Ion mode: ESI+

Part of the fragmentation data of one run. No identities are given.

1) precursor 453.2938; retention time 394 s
85.1036 = 42;
89.0609 = 101;
133.0862 = 81;
135.1117 = 24;
141.1646 = 20;
173.1435 = 22;
177.1101 = 59;
285.2272 = 18;
437.3136 = 19;
450.2802 = 23;
450.7870 = 48;
451.2917 = 34;
451.3785 = 24;
453.2927 = 999

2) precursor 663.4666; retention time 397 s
117.0925 = 6;
167.1068 = 6;
184.0699 = 26;
407.2302 = 6;
448.3226 = 6;
500.3947 = 6;
660.4267 = 9;
660.4780 = 17;
660.5355 = 9;
661.3872 = 12;
661.4259 = 17;
661.4691 = 20;
661.7630 = 8;
663.4651 = 999

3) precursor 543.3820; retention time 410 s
117.0906 = 999;
175.1340 = 554;
186.1239 = 659;
215.1458 = 422;
233.1770 = 265;
244.1662 = 239;
291.2200 = 282;
331.2010 = 242;
389.2545 = 282;
447.2954 = 403;
505.3400 = 314;
540.3608 = 413;
541.3665 = 341;
543.3787 = 439

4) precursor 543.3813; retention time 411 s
81.0326 = 485;
117.0915 = 787;
118.0942 = 309;
157.1037 = 999;
175.1351 = 472;
186.1250 = 775;
215.1431 = 384;
233.1753 = 495;
244.1674 = 648;
273.1878 = 234;
331.2089 = 423;
447.2870 = 371;
505.3306 = 290;
541.3391 = 244

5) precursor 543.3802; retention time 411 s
81.0312 = 268;
117.0913 = 426;
157.1033 = 396;
175.1327 = 245;
186.1247 = 999;
206.1441 = 122;
215.1432 = 425;
233.1750 = 200;
244.1650 = 90;
331.2112 = 211;
389.2494 = 118;
447.2936 = 103;
505.3335 = 121;
541.3805 = 130

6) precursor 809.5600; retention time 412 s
141.1649 = 5;
184.0730 = 7;
355.2804 = 16;
485.2460 = 5;
805.4450 = 5;
805.5303 = 16;
805.5995 = 10;
806.5394 = 14;
806.5961 = 16;
807.4164 = 5;
807.4796 = 12;
807.5423 = 12;
809.5597 = 999

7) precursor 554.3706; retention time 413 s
108.0868 = 26;
117.0941 = 35;
137.1041 = 28;
157.1036 = 22;
166.1254 = 25;
168.1269 = 25;
175.1326 = 36;
186.1208 = 27;
215.1453 = 23;
273.1920 = 23;
551.3678 = 47;
552.3560 = 24;
552.3884 = 22;
554.3716 = 999

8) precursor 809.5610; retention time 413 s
184.0742 = 7;
355.2813 = 7;
465.2983 = 6;
493.3252 = 12;
495.3222 = 6;
675.4658 = 8;
789.5294 = 7;
805.5173 = 10;
805.5974 = 9;
806.4479 = 6;
806.5104 = 15;
807.4673 = 8;
807.5406 = 23;
809.5603 = 999

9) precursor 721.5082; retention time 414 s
184.0746 = 16;
257.2532 = 5;
465.3255 = 7;
717.4773 = 8;
718.4673 = 15;
718.5605 = 6;
719.4431 = 29;
721.5078 = 999

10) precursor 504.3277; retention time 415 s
89.0589 = 49;
133.0861 = 50;
166.0880 = 33;
177.1105 = 55;
199.1276 = 24;
395.2281 = 29;
465.3377 = 32;
493.8378 = 34;
501.3333 = 84;
501.3748 = 127;
501.8290 = 22;
502.3501 = 38;
502.3766 = 54;
504.3269 = 999

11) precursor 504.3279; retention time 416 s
89.0614 = 58;
133.0868 = 43;
155.0990 = 21;
166.0927 = 37;
177.1106 = 35;
254.1454 = 33;
395.2240 = 30;
465.3329 = 24;
493.8472 = 33;
501.3213 = 58;
501.3727 = 252;
501.8216 = 31;
502.3724 = 98;
504.3275 = 999

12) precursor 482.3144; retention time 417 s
89.0606 = 48;
133.0870 = 28;
166.0893 = 26;
177.1102 = 32;
178.1153 = 18;
210.1156 = 21;
373.2095 = 26;
443.3423 = 15;
471.3164 = 15;
479.3046 = 50;
479.8069 = 29;
479.8463 = 14;
480.3205 = 31;
482.3147 = 999

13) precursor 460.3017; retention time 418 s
89.0597 = 58;
102.0671 = 33;
133.0871 = 51;
153.0923 = 43;
177.1130 = 49;
351.2039 = 32;
415.3586 = 27;
439.3530 = 19;
457.2944 = 33;
457.3483 = 72;
457.7949 = 72;
458.3031 = 30;
458.3591 = 34;
460.3001 = 999

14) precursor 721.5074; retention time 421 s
719.4302 = 6;
721.5073 = 999

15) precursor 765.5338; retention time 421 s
762.5909 = 6;
765.5334 = 999

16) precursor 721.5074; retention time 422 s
718.5594 = 6;
721.5072 = 999

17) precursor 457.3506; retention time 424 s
135.1181 = 12;
421.3438 = 21;
422.3454 = 12;
437.3403 = 27;
438.3493 = 11;
439.3586 = 29;
455.3531 = 308;
457.3501 = 999

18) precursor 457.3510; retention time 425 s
135.1167 = 11;
159.1163 = 13;
173.1280 = 8;
421.3460 = 51;
422.3483 = 16;
437.3376 = 27;
438.3432 = 7;
439.3558 = 51;
440.3581 = 16;
455.3510 = 244;
457.3501 = 999

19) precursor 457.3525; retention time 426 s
109.1025 = 7;
133.0994 = 9;
147.1181 = 9;
187.1497 = 15;
193.1599 = 9;
403.3348 = 9;
421.3443 = 66;
422.3532 = 36;
437.3460 = 24;
438.3412 = 8;
439.3556 = 72;
440.3590 = 16;
455.3506 = 205;
457.3502 = 999

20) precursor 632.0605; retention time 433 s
89.0595 = 119;
117.0929 = 98;
133.0849 = 129;
175.1328 = 51;
177.1104 = 82;
232.1262 = 51;
233.1735 = 54;
377.2076 = 45;
625.0722 = 50;
628.4085 = 160;
628.9075 = 158;
629.4103 = 115;
630.4057 = 128;
632.0569 = 999

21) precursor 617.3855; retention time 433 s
89.0588 = 78;
133.0845 = 90;
177.1133 = 47;
210.1167 = 41;
245.9369 = 34;
540.0063 = 46;
558.0157 = 40;
610.0533 = 36;
610.3829 = 31;
613.9122 = 33;
615.3750 = 57;
615.4177 = 38;
615.7311 = 127;
617.3835 = 999

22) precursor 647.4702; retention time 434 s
81.0308 = 19;
89.0585 = 19;
99.0798 = 13;
115.0757 = 18;
184.0746 = 44;
186.1293 = 11;
259.1693 = 16;
361.2124 = 14;
593.3738 = 10;
644.4373 = 16;
645.0797 = 45;
645.4092 = 24;
645.7472 = 21;
647.4711 = 999

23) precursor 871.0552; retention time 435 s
89.0607 = 14;
133.0877 = 19;
177.1133 = 28;
283.2693 = 13;
357.3360 = 15;
565.3544 = 15;
848.5208 = 13;
859.5663 = 12;
867.5640 = 32;
868.0709 = 126;
868.5748 = 121;
868.9977 = 13;
869.0719 = 60;
871.0532 = 999

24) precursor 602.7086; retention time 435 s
89.0599 = 101;
117.0903 = 86;
133.0867 = 77;
175.1342 = 57;
177.1102 = 52;
186.1229 = 111;
215.1428 = 43;
233.1734 = 57;
244.1685 = 62;
389.2483 = 79;
447.2946 = 85;
505.3363 = 63;
601.0530 = 75;
602.7072 = 999

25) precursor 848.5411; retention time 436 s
89.0605 = 14;
133.0857 = 30;
177.1111 = 18;
221.1355 = 11;
265.1682 = 10;
313.3135 = 12;
837.5684 = 8;
838.0518 = 11;
838.5454 = 7;
844.5140 = 7;
845.5219 = 14;
846.0642 = 142;
846.5618 = 173;
848.5395 = 999

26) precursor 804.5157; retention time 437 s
89.0585 = 17;
117.0919 = 12;
133.0844 = 17;
177.1125 = 11;
184.0732 = 25;
283.2635 = 8;
309.1866 = 10;
793.5254 = 13;
794.0161 = 8;
800.9781 = 9;
801.5168 = 19;
802.0350 = 125;
802.5370 = 122;
804.5126 = 999

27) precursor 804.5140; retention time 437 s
89.0601 = 30;
133.0853 = 34;
177.1139 = 20;
184.0738 = 10;
221.1387 = 14;
265.1693 = 14;
353.2211 = 8;
357.3319 = 10;
793.5200 = 10;
794.0394 = 11;
801.5001 = 11;
802.0363 = 181;
802.5342 = 164;
804.5133 = 999

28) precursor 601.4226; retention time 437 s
81.0318 = 451;
115.0766 = 204;
117.0906 = 862;
157.1022 = 422;
175.1329 = 459;
186.1245 = 999;
215.1443 = 733;
233.1756 = 250;
244.1662 = 249;
273.1883 = 201;
389.2490 = 336;
447.2934 = 553;
505.3299 = 323;
563.3728 = 304

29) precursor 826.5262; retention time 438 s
89.0602 = 35;
133.0868 = 27;
144.0772 = 18;
177.1126 = 22;
287.1719 = 8;
333.1947 = 9;
377.2139 = 12;
794.0248 = 9;
815.5223 = 9;
816.0339 = 19;
823.5758 = 53;
824.0485 = 98;
824.5530 = 123;
826.5264 = 999

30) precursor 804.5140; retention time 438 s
89.0607 = 17;
133.0854 = 21;
144.0775 = 9;
177.1129 = 22;
184.0725 = 17;
199.1253 = 9;
283.2643 = 12;
772.0098 = 14;
794.0267 = 10;
801.4850 = 10;
801.5085 = 11;
802.0343 = 98;
802.5380 = 88;
804.5132 = 999

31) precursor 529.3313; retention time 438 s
89.0606 = 124;
102.0663 = 46;
133.0856 = 103;
166.0890 = 62;
177.1132 = 59;
188.1029 = 66;
221.1394 = 96;
254.1425 = 41;
377.2097 = 48;
525.2881 = 42;
527.3227 = 86;
527.3917 = 49;
527.6699 = 43;
529.3304 = 999

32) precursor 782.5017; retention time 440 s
89.0594 = 24;
133.0868 = 22;
177.1137 = 14;
221.1384 = 10;
265.1600 = 10;
287.1740 = 10;
331.1736 = 9;
377.2107 = 11;
771.5172 = 10;
779.4781 = 11;
779.5490 = 47;
780.0216 = 114;
780.5228 = 126;
782.4993 = 999

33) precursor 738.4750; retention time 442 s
89.0596 = 22;
133.0876 = 24;
177.1110 = 19;
313.3120 = 8;
333.1859 = 9;
705.4752 = 7;
705.9771 = 8;
727.4843 = 13;
727.9857 = 11;
735.4555 = 21;
735.5180 = 30;
735.9981 = 98;
736.4976 = 115;
738.4738 = 999

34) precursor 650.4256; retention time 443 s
89.0589 = 31;
117.0919 = 26;
133.0852 = 36;
175.1348 = 11;
177.1131 = 56;
199.1266 = 15;
221.1363 = 26;
243.1540 = 16;
265.1658 = 20;
639.9363 = 19;
647.4683 = 37;
647.9425 = 69;
648.4481 = 78;
650.4218 = 999

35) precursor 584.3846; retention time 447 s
89.0599 = 61;
124.0804 = 10;
133.0851 = 40;
155.0986 = 21;
177.1120 = 61;
199.1261 = 21;
221.1391 = 26;
254.1437 = 11;
461.2629 = 13;
573.3877 = 18;
573.8951 = 15;
581.9027 = 42;
582.4065 = 46;
584.3819 = 999

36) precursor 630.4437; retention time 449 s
81.0316 = 49;
117.0911 = 74;
157.1044 = 50;
175.1326 = 71;
186.1246 = 183;
215.1456 = 106;
244.1651 = 103;
273.1854 = 67;
389.2549 = 59;
447.2964 = 71;
505.3311 = 87;
563.3776 = 48;
628.4078 = 999;
628.9090 = 631

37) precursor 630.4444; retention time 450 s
81.0314 = 146;
117.0913 = 390;
157.1042 = 132;
175.1329 = 252;
186.1238 = 692;
215.1453 = 383;
244.1663 = 328;
273.1862 = 197;
389.2515 = 160;
447.2923 = 282;
505.3354 = 138;
563.3754 = 114;
628.4083 = 999;
628.9106 = 534

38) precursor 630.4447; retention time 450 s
117.0921 = 497;
157.1041 = 436;
175.1339 = 238;
186.1239 = 703;
215.1459 = 644;
233.1746 = 221;
244.1660 = 347;
273.1872 = 300;
389.2505 = 257;
447.2962 = 356;
505.3365 = 260;
621.4199 = 236;
628.4078 = 999;
628.9088 = 422

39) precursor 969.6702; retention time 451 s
965.7200 = 22;
966.7184 = 10;
967.6620 = 5;
969.6696 = 999

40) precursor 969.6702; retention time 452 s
89.0616 = 6;
965.7161 = 22;
966.7112 = 6;
969.6691 = 999

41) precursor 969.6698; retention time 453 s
965.7132 = 19;
966.7256 = 7;
967.6578 = 6;
969.6700 = 999

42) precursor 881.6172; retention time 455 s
877.6662 = 16;
881.6169 = 999

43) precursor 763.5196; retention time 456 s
89.0559 = 7;
233.1788 = 7;
449.2895 = 8;
705.5153 = 116;
706.5158 = 49;
707.5148 = 17;
759.4644 = 9;
759.5187 = 7;
759.9810 = 10;
760.4875 = 20;
760.9840 = 19;
761.5347 = 14;
761.9873 = 9;
763.5175 = 999

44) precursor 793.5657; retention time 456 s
789.6166 = 9;
793.5647 = 999

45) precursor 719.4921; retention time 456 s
117.0922 = 6;
175.1322 = 7;
184.0729 = 6;
233.1701 = 5;
661.4885 = 99;
662.4921 = 38;
663.4889 = 12;
715.4817 = 16;
715.9432 = 13;
715.9850 = 21;
716.4623 = 20;
716.9620 = 12;
717.4849 = 19;
719.4921 = 999

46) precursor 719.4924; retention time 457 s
99.0855 = 6;
130.1008 = 6;
133.0827 = 6;
177.1140 = 9;
661.4877 = 128;
662.4901 = 48;
663.4882 = 10;
715.4487 = 14;
715.9615 = 40;
716.4617 = 24;
716.5425 = 8;
716.9614 = 10;
717.4846 = 20;
719.4914 = 999

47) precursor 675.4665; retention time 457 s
99.0805 = 9;
117.0888 = 20;
137.1086 = 8;
175.1317 = 10;
617.4630 = 108;
618.4607 = 47;
619.4676 = 9;
671.4564 = 19;
671.9608 = 62;
672.4402 = 29;
672.9340 = 19;
673.4283 = 9;
673.4747 = 20;
675.4658 = 999

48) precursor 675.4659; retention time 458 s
99.0775 = 9;
117.0883 = 15;
233.1738 = 10;
617.4625 = 105;
618.4639 = 44;
619.4733 = 10;
671.4591 = 24;
671.9606 = 68;
672.4425 = 23;
672.5176 = 12;
672.9456 = 22;
673.4536 = 12;
673.4872 = 10;
675.4656 = 999

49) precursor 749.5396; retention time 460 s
746.5939 = 6;
749.5389 = 999

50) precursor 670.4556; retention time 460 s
108.0864 = 19;
115.0733 = 16;
117.0924 = 34;
137.1045 = 15;
166.1267 = 15;
175.1321 = 17;
186.1257 = 29;
233.1743 = 28;
447.2953 = 15;
617.4602 = 42;
667.4512 = 16;
667.9779 = 18;
668.4896 = 21;
670.4556 = 999

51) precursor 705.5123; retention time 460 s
702.5582 = 6;
705.5125 = 999

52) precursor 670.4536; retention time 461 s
108.0848 = 21;
117.0917 = 30;
175.1344 = 29;
186.1266 = 14;
215.1473 = 18;
244.1661 = 22;
273.1868 = 18;
302.2071 = 22;
505.3362 = 17;
617.4684 = 26;
659.4656 = 16;
667.4543 = 19;
668.4742 = 29;
670.4545 = 999

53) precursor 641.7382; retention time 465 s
89.0609 = 98;
133.0850 = 68;
166.0890 = 27;
177.1137 = 55;
210.1175 = 33;
254.1449 = 29;
336.2578 = 30;
634.0710 = 52;
634.7399 = 38;
638.4304 = 28;
639.5038 = 61;
639.7466 = 156;
640.0858 = 117;
641.7367 = 999

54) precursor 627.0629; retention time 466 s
89.0601 = 80;
133.0838 = 65;
144.0779 = 37;
166.0920 = 56;
177.1108 = 56;
188.1030 = 74;
210.1174 = 43;
439.3608 = 28;
619.4029 = 29;
619.7421 = 33;
624.0323 = 54;
625.0740 = 135;
625.4095 = 192;
627.0599 = 999

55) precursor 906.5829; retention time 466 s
89.0600 = 23;
117.0924 = 9;
133.0868 = 18;
144.0780 = 8;
166.0897 = 8;
177.1112 = 21;
265.1705 = 12;
341.3423 = 8;
902.6340 = 13;
903.5992 = 14;
904.1044 = 125;
904.5295 = 9;
904.6062 = 142;
906.5811 = 999

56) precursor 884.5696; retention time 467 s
89.0597 = 29;
133.0865 = 8;
175.1306 = 8;
177.1116 = 32;
221.1382 = 13;
309.1957 = 10;
852.0640 = 8;
873.5878 = 14;
880.6075 = 20;
881.1296 = 10;
881.6121 = 13;
882.0879 = 125;
882.5883 = 188;
884.5682 = 999

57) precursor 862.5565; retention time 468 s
89.0606 = 23;
117.0897 = 8;
133.0867 = 22;
166.0894 = 9;
177.1126 = 16;
221.1385 = 10;
243.1469 = 10;
377.2163 = 8;
852.0657 = 9;
859.1099 = 9;
859.5317 = 9;
860.0773 = 103;
860.5745 = 168;
862.5547 = 999

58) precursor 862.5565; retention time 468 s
89.0612 = 18;
117.0915 = 7;
133.0858 = 18;
166.0900 = 9;
177.1113 = 12;
265.1667 = 8;
347.2805 = 7;
375.2004 = 11;
829.5439 = 8;
830.0547 = 9;
859.5623 = 14;
860.0784 = 120;
860.5788 = 183;
862.5547 = 999

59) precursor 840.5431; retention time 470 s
89.0599 = 34;
117.0902 = 13;
133.0852 = 29;
177.1145 = 21;
221.1398 = 8;
265.1633 = 9;
807.5394 = 19;
808.0292 = 9;
829.5547 = 7;
836.5742 = 25;
837.5723 = 28;
838.0623 = 96;
838.5655 = 189;
840.5425 = 999

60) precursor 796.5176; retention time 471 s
89.0599 = 25;
117.0913 = 15;
133.0846 = 22;
175.1328 = 11;
177.1123 = 29;
221.1391 = 17;
233.1753 = 11;
265.1646 = 14;
785.5222 = 11;
792.5572 = 17;
793.5514 = 17;
794.0377 = 161;
794.5383 = 312;
796.5159 = 999

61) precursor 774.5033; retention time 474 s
89.0605 = 18;
133.0860 = 20;
175.1337 = 15;
177.1123 = 18;
221.1386 = 12;
742.0005 = 11;
763.5084 = 9;
771.5190 = 14;
772.0234 = 112;
772.5233 = 297;
774.5035 = 999

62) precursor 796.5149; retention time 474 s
89.0599 = 19;
133.0842 = 22;
175.1353 = 11;
177.1140 = 18;
221.1370 = 11;
233.1742 = 8;
358.2743 = 7;
763.5079 = 14;
764.0042 = 10;
792.5508 = 22;
793.5391 = 34;
794.0357 = 91;
794.5369 = 246;
796.5156 = 999

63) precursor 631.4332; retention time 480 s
89.0608 = 752;
133.0868 = 999;
177.1133 = 593;
188.1053 = 296;
210.1178 = 521;
232.1294 = 314;
254.1427 = 447;
276.1555 = 316;
377.2136 = 290;
505.2939 = 277;
627.9037 = 947;
628.4031 = 821;
628.9022 = 437;
631.4302 = 411

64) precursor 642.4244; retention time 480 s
89.0607 = 28;
117.0888 = 9;
133.0859 = 35;
144.0771 = 9;
166.0883 = 10;
177.1138 = 21;
199.1253 = 8;
221.1376 = 17;
341.3372 = 8;
631.4293 = 16;
631.9342 = 12;
639.9484 = 65;
640.4471 = 60;
642.4245 = 999

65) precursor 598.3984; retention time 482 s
89.0592 = 30;
133.0854 = 36;
155.0978 = 8;
166.0894 = 8;
177.1120 = 31;
199.1251 = 14;
221.1373 = 17;
265.1647 = 8;
461.2646 = 9;
587.4075 = 20;
587.9057 = 16;
595.9193 = 40;
596.4212 = 25;
598.3979 = 999

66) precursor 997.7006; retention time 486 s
993.7521 = 21;
994.7496 = 10;
997.7009 = 999

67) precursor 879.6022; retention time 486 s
117.0893 = 6;
175.1338 = 6;
439.3587 = 23;
821.5934 = 49;
822.6020 = 32;
823.6014 = 8;
875.0888 = 18;
875.5972 = 49;
876.0908 = 32;
876.5933 = 12;
876.6443 = 7;
877.6147 = 6;
879.6014 = 999

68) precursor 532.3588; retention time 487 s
89.0597 = 40;
133.0867 = 36;
144.0770 = 9;
166.0909 = 10;
177.1122 = 24;
199.1260 = 13;
210.1149 = 15;
232.1274 = 10;
395.2264 = 23;
521.3696 = 20;
521.8707 = 11;
529.8783 = 12;
530.3849 = 12;
532.3581 = 999

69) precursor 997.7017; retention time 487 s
993.7535 = 25;
994.7588 = 9;
995.6838 = 5;
997.7013 = 999

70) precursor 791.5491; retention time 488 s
101.0977 = 8;
115.0752 = 7;
117.0897 = 13;
175.1350 = 7;
215.1384 = 7;
445.2757 = 8;
733.5468 = 90;
734.5501 = 46;
735.5497 = 10;
787.5135 = 8;
787.6005 = 7;
788.0300 = 11;
789.5938 = 8;
791.5499 = 999

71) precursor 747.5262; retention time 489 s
117.0913 = 66;
186.1238 = 108;
215.1456 = 88;
244.1679 = 85;
273.1877 = 77;
302.2112 = 49;
389.2543 = 55;
447.2919 = 85;
505.3366 = 85;
563.3795 = 81;
621.4182 = 54;
689.5185 = 106;
737.5036 = 52;
747.5237 = 999

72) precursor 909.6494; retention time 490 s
905.6984 = 15;
909.6487 = 999

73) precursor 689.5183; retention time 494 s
687.4996 = 8;
689.5176 = 999

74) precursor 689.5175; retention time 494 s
687.5016 = 5;
689.5177 = 999

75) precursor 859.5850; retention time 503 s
117.0901 = 24;
175.1289 = 28;
233.1791 = 19;
411.3622 = 18;
429.3731 = 476;
430.3769 = 135;
431.3774 = 20;
857.1102 = 33;
857.6082 = 49;
859.5864 = 999

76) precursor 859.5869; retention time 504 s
115.0746 = 14;
117.0922 = 33;
175.1304 = 26;
215.1494 = 15;
233.1749 = 17;
244.1655 = 12;
262.1974 = 12;
389.2509 = 12;
429.3723 = 309;
430.3765 = 86;
431.3788 = 14;
857.1042 = 48;
857.6071 = 54;
859.5851 = 999

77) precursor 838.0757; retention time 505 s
101.0957 = 22;
115.0748 = 12;
117.0924 = 33;
157.1212 = 13;
175.1311 = 38;
233.1747 = 24;
262.1945 = 14;
291.2149 = 12;
834.5775 = 13;
835.0972 = 59;
835.5958 = 74;
836.0975 = 34;
836.5666 = 152;
838.0748 = 999

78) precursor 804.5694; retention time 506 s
117.0906 = 577;
186.1254 = 682;
215.1446 = 515;
233.1739 = 393;
244.1652 = 673;
273.1866 = 999;
331.2271 = 427;
389.2521 = 573;
447.2906 = 635;
505.3371 = 637;
563.3764 = 507;
621.4149 = 389;
679.4641 = 421;
801.5640 = 404

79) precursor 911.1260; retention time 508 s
117.0901 = 25;
157.1238 = 25;
175.1356 = 51;
233.1776 = 34;
320.2359 = 14;
621.4211 = 18;
811.5372 = 15;
825.5568 = 14;
907.6685 = 72;
908.1441 = 52;
908.6550 = 55;
909.1537 = 33;
909.6131 = 85;
911.1211 = 999

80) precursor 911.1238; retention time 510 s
115.0751 = 16;
117.0902 = 44;
175.1315 = 27;
204.1557 = 16;
233.1737 = 20;
737.5016 = 14;
823.5577 = 14;
907.6744 = 42;
908.1404 = 29;
908.6570 = 49;
909.0927 = 15;
909.1398 = 43;
909.6079 = 74;
911.1223 = 999

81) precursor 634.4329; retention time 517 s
108.0854 = 105;
115.0757 = 56;
117.0907 = 108;
137.1080 = 58;
157.1197 = 53;
166.1284 = 104;
175.1324 = 98;
186.1260 = 75;
215.1488 = 75;
233.1744 = 57;
235.1666 = 47;
505.3370 = 55;
631.6622 = 50;
634.4260 = 999

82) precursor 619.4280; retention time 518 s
99.0813 = 308;
108.0857 = 548;
166.1277 = 350;
175.1326 = 417;
243.9400 = 425;
245.9360 = 388;
269.9377 = 293;
287.9472 = 299;
331.9526 = 436;
393.9655 = 422;
477.9861 = 440;
540.0059 = 999;
558.0135 = 318;
617.4488 = 285

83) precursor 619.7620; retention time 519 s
99.0802 = 236;
108.0860 = 373;
117.0919 = 525;
166.1281 = 234;
175.1345 = 235;
215.1511 = 220;
233.1762 = 353;
331.9557 = 271;
393.9692 = 266;
455.9839 = 338;
475.9942 = 266;
477.9864 = 382;
540.0028 = 999;
558.0147 = 432

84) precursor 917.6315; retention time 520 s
115.0745 = 23;
117.0919 = 26;
157.1254 = 14;
175.1352 = 44;
233.1767 = 49;
262.2000 = 29;
844.5829 = 32;
845.0883 = 19;
845.5806 = 15;
914.6478 = 13;
915.1467 = 27;
915.5384 = 19;
915.6459 = 43;
917.6259 = 999

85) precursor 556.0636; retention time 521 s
81.0330 = 258;
108.0853 = 999;
117.0911 = 876;
137.1095 = 353;
157.1023 = 223;
166.1260 = 461;
175.1336 = 523;
186.1238 = 290;
195.1513 = 390;
195.7996 = 215;
215.1486 = 345;
233.1738 = 275;
447.2951 = 440;
505.3361 = 223

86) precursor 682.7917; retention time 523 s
81.0299 = 37;
99.0830 = 36;
108.0849 = 51;
117.0897 = 111;
157.1143 = 38;
166.1280 = 49;
175.1324 = 59;
233.1762 = 37;
253.1612 = 35;
349.2571 = 33;
447.2894 = 36;
679.4647 = 32;
680.4664 = 33;
682.7882 = 999

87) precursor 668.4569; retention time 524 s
87.0450 = 40;
99.0805 = 88;
108.0863 = 57;
115.0762 = 51;
117.0906 = 103;
137.1055 = 92;
166.1247 = 39;
175.1322 = 93;
186.1247 = 45;
195.1390 = 37;
233.1740 = 75;
621.4211 = 42;
666.4626 = 52;
668.4501 = 999

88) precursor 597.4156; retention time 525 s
81.0327 = 296;
99.0806 = 299;
108.0856 = 385;
115.0765 = 432;
117.0920 = 999;
157.1217 = 419;
175.1323 = 820;
233.1758 = 428;
243.1586 = 393;
247.8304 = 366;
373.2405 = 311;
402.2624 = 314;
433.2800 = 265;
505.3339 = 261

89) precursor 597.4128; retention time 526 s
108.0860 = 687;
117.0897 = 999;
157.1236 = 527;
175.1348 = 550;
215.1439 = 628;
243.1583 = 576;
247.8301 = 742;
267.1792 = 543;
407.3661 = 605;
431.2793 = 557;
447.2901 = 826;
505.3323 = 641;
563.3782 = 563;
595.4044 = 524

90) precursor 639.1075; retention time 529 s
81.0319 = 318;
87.0452 = 396;
108.0862 = 553;
117.0906 = 999;
137.1038 = 338;
157.1217 = 287;
166.1283 = 400;
175.1337 = 665;
186.1248 = 343;
195.1512 = 369;
215.1490 = 330;
233.1732 = 410;
635.4626 = 400;
636.4744 = 290

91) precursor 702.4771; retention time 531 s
87.0423 = 55;
89.0595 = 35;
99.0825 = 53;
108.0854 = 39;
115.0775 = 54;
117.0901 = 95;
166.1258 = 36;
175.1333 = 131;
186.1233 = 35;
230.1510 = 30;
233.1754 = 58;
391.2218 = 33;
700.5012 = 68;
702.4708 = 999
